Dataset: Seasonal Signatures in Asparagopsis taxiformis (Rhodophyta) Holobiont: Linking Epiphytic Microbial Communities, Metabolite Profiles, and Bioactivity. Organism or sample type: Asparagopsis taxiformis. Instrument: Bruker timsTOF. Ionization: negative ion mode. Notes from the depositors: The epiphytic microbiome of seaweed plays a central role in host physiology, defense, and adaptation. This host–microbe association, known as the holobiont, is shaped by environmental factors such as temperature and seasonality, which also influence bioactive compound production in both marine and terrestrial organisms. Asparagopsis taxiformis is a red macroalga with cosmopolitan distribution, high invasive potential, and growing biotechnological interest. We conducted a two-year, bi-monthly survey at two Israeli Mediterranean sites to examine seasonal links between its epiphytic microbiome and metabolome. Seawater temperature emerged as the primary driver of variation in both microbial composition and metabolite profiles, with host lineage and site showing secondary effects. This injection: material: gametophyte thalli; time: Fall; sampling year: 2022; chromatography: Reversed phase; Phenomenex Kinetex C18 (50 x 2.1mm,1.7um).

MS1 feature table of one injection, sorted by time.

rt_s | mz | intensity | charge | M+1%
449 | 653.3024 | 2.6e3 | - | -
449 | 297.1864 | 1.9e3 | - | -
449 | 144.9649 | 1.7e3 | - | -
449 | 403.1951 | 1.3e3 | - | -
450 | 595.0453 | 3.4e3 | - | -
450 | 789.1580 | 1.9e3 | - | -
450 | 705.2131 | 1.5e3 | - | -
452 | 583.3147 | 2.1e3 | - | -
452 | 559.2889 | 1.8e3 | - | -
452 | 301.2175 | 1.8e3 | - | -
454 | 697.2222 | 1.9e3 | - | -
456 | 369.3010 | 2.0e3 | - | -
456 | 709.1848 | 1.9e3 | - | -
457 | 647.2294 | 3.2e3 | - | -
457 | 208.9084 | 3.2e3 | - | -
457 | 649.1652 | 1.4e3 | - | -
457 | 294.9045 | 1.3e3 | - | -
457 | 312.8230 | 1.3e3 | - | -
458 | 253.2176 | 3.1e3 | - | -
458 | 535.3124 | 2.5e3 | - | -
458 | 755.2514 | 2.1e3 | - | -
459 | 313.2385 | 1.7e3 | - | -
461 | 867.1313 | 1.9e3 | - | -
461 | 807.1094 | 1.7e3 | - | -
461 | 353.2156 | 1.4e3 | - | -
462 | 251.2021 | 3.3e3 | - | -
462 | 543.8142 | 2.0e3 | - | -
464 | 425.2577 | 1.8e3 | - | -
465 | 367.1631 | 1.7e3 | - | -
465 | 499.7880 | 1.4e3 | - | -
466 | 471.7561 | 2.7e3 | - | -
467 | 537.3274 | 3.4e3 | - | -
467 | 469.2841 | 1.8e3 | - | -
467 | 842.8405 | 1.3e3 | - | -
468 | 665.3554 | 2.3e3 | - | -
468 | 332.1748 | 1.8e3 | - | -
469 | 263.1655 | 3.1e3 | - | -
469 | 827.0924 | 2.3e3 | - | -
469 | 737.1542 | 1.9e3 | - | -
469 | 629.2549 | 1.8e3 | - | -
470 | 447.1374 | 2.3e3 | - | -
470 | 857.1029 | 2.3e3 | - | -
470 | 917.1225 | 1.8e3 | - | -
470 | 631.2530 | 1.5e3 | - | -
470 | 721.1634 | 1.5e3 | - | -
470 | 757.2667 | 1.4e3 | - | -
472 | 735.1572 | 2.1e3 | - | -
472 | 186.8608 | 1.4e3 | - | -
473 | 419.2802 | 3.8e3 | - | -
473 | 415.3222 | 2.7e3 | - | -
473 | 433.2599 | 1.9e3 | - | -
474 | 694.9346 | 3.4e3 | - | -
474 | 692.9379 | 3.0e3 | - | -
476 | 651.1809 | 2.8e3 | - | -
480 | 549.2820 | 2.6e3 | - | -
480 | 170.8451 | 2.0e3 | - | -
480 | 383.1751 | 1.6e3 | - | -
480 | 869.1461 | 1.4e3 | - | -
482 | 595.3086 | 2.0e3 | - | -
482 | 553.2979 | 1.6e3 | - | -
482 | 419.1527 | 1.2e3 | - | -
483 | 921.0741 | 3.2e3 | - | -
483 | 861.0544 | 3.0e3 | - | -
483 | 863.0518 | 1.9e3 | - | -
483 | 923.0733 | 1.8e3 | - | -
483 | 557.8304 | 1.8e3 | - | -
485 | 485.7725 | 2.9e3 | - | -
485 | 627.2971 | 2.4e3 | - | -
485 | 625.3200 | 2.3e3 | - | -
485 | 601.3610 | 1.9e3 | - | -
485 | 541.3384 | 1.4e3 | - | -
486 | 393.2648 | 2.1e3 | - | -
486 | 367.1631 | 1.8e3 | - | -
486 | 114.9343 | 1.3e3 | - | -
486 | 221.1551 | 1.1e3 | - | -
488 | 127.0015 | 3.6e3 | - | -
488 | 559.3106 | 3.4e3 | - | -
488 | 479.2885 | 3.4e3 | - | -
493 | 703.1955 | 1.8e3 | - | -
494 | 184.8640 | 1.8e3 | - | -
494 | 144.9650 | 1.3e3 | - | -
495 | 711.2391 | 3.2e3 | - | -
495 | 493.3013 | 3.1e3 | - | -
495 | 721.2675 | 3.0e3 | - | -
495 | 803.1733 | 2.2e3 | - | -
497 | 555.3135 | 3.8e3 | - | -
497 | 311.2594 | 2.4e3 | - | -
497 | 481.3003 | 2.4e3 | - | -
497 | 443.1418 | 2.4e3 | - | -
497 | 221.1553 | 1.6e3 | - | -
499 | 571.8454 | 2.3e3 | - | -
499 | 511.3283 | 1.9e3 | - | -
499 | 575.3031 | 1.6e3 | - | -
501 | 583.5126 | 2.2e3 | - | -
502 | 547.3135 | 1.6e3 | - | -
503 | 627.1053 | 2.9e3 | - | -
503 | 559.2141 | 2.1e3 | - | -
503 | 345.2834 | 1.9e3 | - | -
505 | 499.1936 | 2.7e3 | - | -
506 | 499.7881 | 2.3e3 | - | -
508 | 571.5127 | 3.2e3 | - | -
508 | 740.2363 | 2.6e3 | - | -
508 | 547.4224 | 1.9e3 | - | -
508 | 565.3563 | 1.6e3 | - | -
510 | 689.4483 | 2.8e3 | - | -
510 | 236.1061 | 1.4e3 | - | -
511 | 525.3434 | 3.2e3 | 1 | 40
511 | 288.7789 | 2.9e3 | - | -
511 | 343.2678 | 2.7e3 | - | -
513 | 741.2319 | 3.2e3 | - | -
513 | 725.2190 | 2.0e3 | - | -
513 | 807.1234 | 1.6e3 | - | -
514 | 763.2772 | 3.4e3 | - | -
514 | 341.3069 | 3.1e3 | - | -
514 | 589.3594 | 2.4e3 | - | -
514 | 715.1893 | 2.1e3 | - | -
516 | 555.2951 | 2.9e3 | - | -
516 | 270.2523 | 1.8e3 | - | -
517 | 595.3713 | 3.2e3 | - | -
517 | 509.3308 | 2.2e3 | - | -
517 | 581.3114 | 1.4e3 | - | -
519 | 585.8616 | 2.8e3 | - | -
519 | 631.5133 | 2.0e3 | - | -
520 | 637.3439 | 2.0e3 | - | -
521 | 513.8037 | 2.5e3 | - | -
521 | 365.2190 | 1.9e3 | - | -
523 | 403.2885 | 1.5e3 | - | -
525 | 527.3233 | 3.7e3 | - | -
527 | 665.3748 | 2.5e3 | - | -
530 | 467.2325 | 3.8e3 | 1 | 35
530 | 428.3387 | 3.7e3 | - | -
530 | 534.3815 | 2.0e3 | - | -
530 | 316.7399 | 1.5e3 | - | -
532 | 350.3066 | 2.8e3 | - | -
532 | 377.2959 | 1.5e3 | - | -
534 | 659.2824 | 1.7e3 | - | -
535 | 605.3909 | 2.5e3 | - | -
535 | 599.8771 | 2.2e3 | - | -
535 | 517.2917 | 1.6e3 | - | -
535 | 236.9164 | 1.5e3 | - | -
537 | 621.4046 | 3.8e3 | - | -
537 | 345.0729 | 3.5e3 | - | -
537 | 843.4685 | 1.6e3 | - | -
537 | 556.3013 | 1.4e3 | - | -
537 | 641.3078 | 1.1e3 | - | -
539 | 527.8190 | 3.0e3 | - | -
539 | 476.2760 | 2.4e3 | - | -
539 | 496.2823 | 2.1e3 | - | -
541 | 236.1057 | 1.4e3 | - | -
544 | 761.4518 | 3.2e3 | 1 | 48
544 | 465.3411 | 3.0e3 | - | -
544 | 411.1698 | 2.8e3 | - | -
544 | 667.4429 | 2.3e3 | - | -
544 | 489.1901 | 1.6e3 | - | -
546 | 947.3247 | 3.5e3 | - | -
546 | 811.4683 | 2.3e3 | - | -
546 | 425.1857 | 1.7e3 | - | -
548 | 446.2420 | 3.0e3 | - | -
548 | 489.3019 | 2.3e3 | - | -
548 | 923.3056 | 1.7e3 | - | -
550 | 689.5232 | 2.6e3 | - | -
550 | 616.4260 | 1.6e3 | - | -
550 | 1145.2798 | 1.6e3 | - | -
552 | 613.8925 | 2.1e3 | - | -
554 | 541.8350 | 3.1e3 | - | -
554 | 620.4194 | 2.0e3 | - | -
554 | 264.8196 | 1.3e3 | - | -
561 | 949.3379 | 2.8e3 | - | -
561 | 602.4460 | 1.9e3 | - | -
561 | 345.2836 | 1.3e3 | - | -
561 | 423.4208 | 1.3e3 | - | -
563 | 186.9264 | 3.3e3 | - | -
563 | 493.3729 | 2.8e3 | - | -
563 | 122.9696 | 2.1e3 | - | -
565 | 743.6404 | 2.0e3 | - | -
565 | 637.4305 | 1.5e3 | - | -
567 | 724.4635 | 2.4e3 | - | -
567 | 221.1549 | 2.3e3 | - | -
567 | 555.3913 | 2.0e3 | - | -
567 | 951.3482 | 1.9e3 | - | -
569 | 559.4041 | 3.5e3 | - | -
569 | 317.2487 | 2.0e3 | - | -
569 | 1109.3010 | 1.8e3 | - | -
573 | 555.8508 | 3.6e3 | - | -
573 | 297.2797 | 3.5e3 | - | -
573 | 652.2865 | 3.2e3 | - | -
573 | 632.4574 | 2.4e3 | - | -
573 | 488.2571 | 2.3e3 | - | -
573 | 612.2725 | 1.8e3 | - | -
573 | 236.1059 | 1.5e3 | - | -
575 | 328.2860 | 2.5e3 | - | -
575 | 511.2604 | 1.8e3 | - | -
575 | 638.2728 | 1.6e3 | - | -
576 | 603.4304 | 3.0e3 | - | -
576 | 1163.2442 | 2.9e3 | - | -
576 | 734.3091 | 2.0e3 | - | -
576 | 701.4428 | 1.6e3 | - | -
578 | 653.4275 | 2.5e3 | - | -
580 | 927.3441 | 2.3e3 | - | -
584 | 523.3938 | 3.0e3 | - | -
584 | 651.4470 | 2.8e3 | - | -
584 | 721.5000 | 1.7e3 | - | -
584 | 679.4499 | 1.5e3 | - | -
586 | 1004.3880 | 3.1e3 | 1 | 84
586 | 352.2050 | 1.3e3 | - | -
588 | 666.3025 | 3.7e3 | 1 | 41
588 | 536.2951 | 2.7e3 | - | -
588 | 456.2703 | 1.6e3 | - | -
590 | 569.8657 | 3.5e3 | - | -
590 | 305.0035 | 3.1e3 | - | -
590 | 345.0157 | 2.9e3 | - | -
590 | 677.2813 | 2.3e3 | - | -
590 | 678.2781 | 2.2e3 | - | -
590 | 929.3591 | 2.1e3 | - | -
592 | 448.2445 | 2.5e3 | - | -
592 | 468.2499 | 2.2e3 | - | -
592 | 652.2870 | 1.6e3 | - | -
592 | 560.2785 | 1.4e3 | - | -
595 | 262.8216 | 1.3e3 | - | -
597 | 556.2689 | 1.5e3 | - | -
601 | 479.3750 | 3.7e3 | - | -
601 | 605.4097 | 2.0e3 | - | -
601 | 421.2812 | 1.8e3 | - | -
601 | 311.2952 | 1.4e3 | - | -
603 | 555.2673 | 3.0e3 | - | -
605 | 406.2889 | 3.3e3 | - | -
605 | 832.3245 | 3.2e3 | 1 | 45
607 | 745.5029 | 2.7e3 | - | -
607 | 818.3086 | 2.2e3 | - | -
607 | 239.0611 | 1.6e3 | - | -
608 | 326.2705 | 1.8e3 | - | -
608 | 126.9216 | 1.6e3 | - | -
610 | 583.8827 | 2.9e3 | - | -
610 | 435.2968 | 1.6e3 | - | -
610 | 528.4280 | 1.4e3 | - | -
612 | 734.3101 | 3.5e3 | - | -
612 | 707.4870 | 2.1e3 | - | -
612 | 466.3100 | 1.7e3 | - | -
612 | 564.4040 | 1.5e3 | - | -
612 | 702.3057 | 1.5e3 | - | -
612 | 345.2828 | 1.4e3 | - | -
616 | 724.4570 | 3.0e3 | - | -
618 | 451.4519 | 1.7e3 | - | -
618 | 484.3063 | 1.5e3 | - | -
620 | 616.4632 | 2.1e3 | - | -
620 | 696.5261 | 2.0e3 | - | -
620 | 683.3368 | 1.8e3 | - | -
620 | 645.5136 | 1.5e3 | - | -
622 | 391.0217 | 3.3e3 | - | -
622 | 537.3993 | 1.7e3 | - | -
622 | 913.5863 | 1.7e3 | - | -
624 | 365.2652 | 3.6e3 | - | -
624 | 332.2954 | 3.3e3 | - | -
624 | 679.2760 | 3.2e3 | - | -
624 | 677.2825 | 2.7e3 | - | -
624 | 678.2786 | 2.2e3 | - | -
624 | 641.3073 | 1.9e3 | - | -
625 | 847.5610 | 3.0e3 | - | -
625 | 605.4783 | 2.8e3 | - | -
625 | 647.4569 | 1.7e3 | - | -
625 | 835.5600 | 1.7e3 | - | -
625 | 277.1822 | 1.3e3 | - | -
625 | 395.3902 | 1.3e3 | - | -
627 | 443.8456 | 3.6e3 | 2 | 54
627 | 779.4957 | 3.0e3 | - | -
627 | 705.5076 | 1.3e3 | - | -
627 | 236.9166 | 1.2e3 | - | -
629 | 931.4574 | 3.2e3 | - | -
629 | 367.2629 | 1.7e3 | - | -
629 | 264.8195 | 1.5e3 | - | -
629 | 352.2052 | 1.5e3 | - | -
631 | 680.2781 | 1.7e3 | - | -
633 | 813.5007 | 3.6e3 | - | -
633 | 846.6863 | 3.0e3 | - | -
633 | 662.3281 | 2.7e3 | - | -
633 | 597.8974 | 2.0e3 | - | -
633 | 526.3131 | 1.4e3 | - | -
633 | 614.3592 | 1.2e3 | - | -
635 | 171.1029 | 1.7e3 | - | -
635 | 294.1799 | 1.6e3 | - | -
635 | 695.4734 | 1.5e3 | - | -
637 | 669.4083 | 1.7e3 | - | -
637 | 688.4934 | 1.5e3 | - | -
639 | 864.5159 | 2.7e3 | - | -
639 | 596.3827 | 1.7e3 | - | -
641 | 872.7020 | 3.4e3 | - | -
641 | 861.5768 | 3.1e3 | - | -
641 | 746.3462 | 2.1e3 | - | -
641 | 144.9649 | 2.0e3 | - | -
641 | 582.3591 | 1.9e3 | - | -
641 | 977.3687 | 1.6e3 | - | -
642 | 759.6182 | 2.8e3 | 1 | 70
642 | 991.3832 | 2.5e3 | - | -
642 | 481.3030 | 2.5e3 | - | -
642 | 477.3872 | 2.2e3 | - | -
642 | 749.5404 | 2.0e3 | - | -
642 | 332.2895 | 1.5e3 | - | -
644 | 769.5486 | 2.7e3 | - | -
644 | 773.4609 | 2.6e3 | - | -
644 | 276.8754 | 1.6e3 | - | -
644 | 732.3311 | 1.5e3 | - | -
644 | 421.1497 | 1.3e3 | - | -
646 | 515.2821 | 2.6e3 | - | -
646 | 692.5800 | 1.8e3 | - | -
646 | 606.4491 | 1.8e3 | - | -
646 | 487.2696 | 1.8e3 | - | -
646 | 774.6369 | 1.6e3 | - | -
646 | 867.5467 | 1.4e3 | - | -
648 | 823.6455 | 3.2e3 | 1 | 55
648 | 762.5790 | 2.9e3 | - | -
648 | 537.3965 | 2.7e3 | - | -
648 | 478.8674 | 2.2e3 | - | -
648 | 719.4454 | 2.2e3 | 2 | 122
648 | 555.3100 | 1.4e3 | - | -
650 | 172.9581 | 3.6e3 | - | -
650 | 718.7039 | 3.2e3 | - | -
650 | 719.1020 | 3.2e3 | - | -
650 | 718.7567 | 3.0e3 | - | -
650 | 719.9858 | 2.7e3 | 2 | 63
650 | 719.7979 | 2.6e3 | - | -
650 | 618.2826 | 2.2e3 | - | -
650 | 531.3735 | 2.2e3 | - | -
650 | 842.4937 | 2.1e3 | - | -
650 | 569.2834 | 1.7e3 | - | -
650 | 174.0776 | 1.6e3 | - | -
650 | 145.0327 | 1.5e3 | - | -
652 | 719.4866 | 3.7e3 | 3 | 70
652 | 718.7260 | 3.7e3 | 3 | 90
652 | 718.8409 | 3.5e3 | 3 | 84
652 | 719.6771 | 3.3e3 | 3 | 71
652 | 718.9637 | 3.3e3 | - | -
652 | 718.8919 | 3.3e3 | - | -
652 | 718.9275 | 3.3e3 | - | -
652 | 718.7918 | 3.2e3 | 3 | 98
652 | 719.8774 | 2.9e3 | - | -
652 | 720.5550 | 2.9e3 | 1 | 57
652 | 585.3623 | 2.9e3 | - | -
652 | 718.6606 | 2.8e3 | 3 | 119
652 | 718.5263 | 2.8e3 | 2 | 121
652 | 953.4185 | 2.5e3 | - | -
652 | 320.9991 | 2.5e3 | - | -
652 | 889.4107 | 2.4e3 | - | -
652 | 824.5320 | 2.3e3 | - | -
652 | 121.0296 | 2.1e3 | - | -
652 | 103.0039 | 2.1e3 | - | -
652 | 669.6055 | 2.0e3 | - | -
652 | 728.6412 | 1.8e3 | - | -
652 | 705.4772 | 1.8e3 | - | -
652 | 705.1079 | 1.8e3 | - | -
652 | 725.4549 | 1.7e3 | - | -
652 | 704.8789 | 1.7e3 | - | -
652 | 446.2426 | 1.7e3 | - | -
652 | 455.2715 | 1.7e3 | - | -
652 | 433.2638 | 1.7e3 | - | -
654 | 963.4454 | 3.7e3 | 1 | 60
654 | 719.7127 | 3.6e3 | 3 | 72
654 | 569.3295 | 3.5e3 | 1 | 50
654 | 719.0062 | 3.4e3 | - | -
654 | 550.3859 | 3.0e3 | - | -
654 | 719.1620 | 2.9e3 | - | -
654 | 719.7468 | 2.8e3 | 3 | 84
654 | 654.6056 | 2.8e3 | - | -
654 | 719.9103 | 2.8e3 | 3 | 73
654 | 357.3201 | 2.6e3 | - | -
654 | 682.6352 | 2.5e3 | - | -
654 | 765.5561 | 2.5e3 | - | -
654 | 773.6335 | 2.3e3 | - | -
654 | 717.5749 | 2.3e3 | - | -
654 | 425.1857 | 2.2e3 | - | -
654 | 763.5773 | 2.2e3 | - | -
654 | 755.5285 | 2.1e3 | - | -
654 | 1211.7537 | 2.1e3 | 1 | 91
654 | 955.4176 | 2.0e3 | - | -
654 | 726.6254 | 1.9e3 | - | -
654 | 852.5223 | 1.8e3 | - | -
654 | 657.3363 | 1.8e3 | - | -
654 | 625.4001 | 1.7e3 | - | -
654 | 806.5178 | 1.6e3 | - | -
654 | 779.5744 | 1.5e3 | - | -
654 | 691.5198 | 1.5e3 | - | -
656 | 845.6372 | 3.2e3 | 1 | 81
656 | 875.5934 | 3.0e3 | - | -
656 | 735.5266 | 2.8e3 | 1 | 65
656 | 680.6203 | 2.7e3 | 1 | 51
656 | 792.5485 | 2.6e3 | 1 | 81
656 | 383.1751 | 2.6e3 | - | -
656 | 443.1420 | 2.5e3 | - | -
656 | 727.5374 | 2.4e3 | - | -
656 | 832.5306 | 2.4e3 | - | -
656 | 709.4905 | 2.3e3 | - | -
656 | 731.4383 | 2.2e3 | - | -
656 | 817.5100 | 1.9e3 | - | -
656 | 469.2875 | 1.8e3 | - | -
656 | 647.3064 | 1.8e3 | - | -
656 | 441.2634 | 1.6e3 | - | -
656 | 705.5071 | 1.6e3 | - | -
656 | 740.6413 | 1.5e3 | - | -
656 | 710.2661 | 1.5e3 | - | -
656 | 526.3136 | 1.3e3 | - | -
657 | 510.2635 | 2.9e3 | - | -
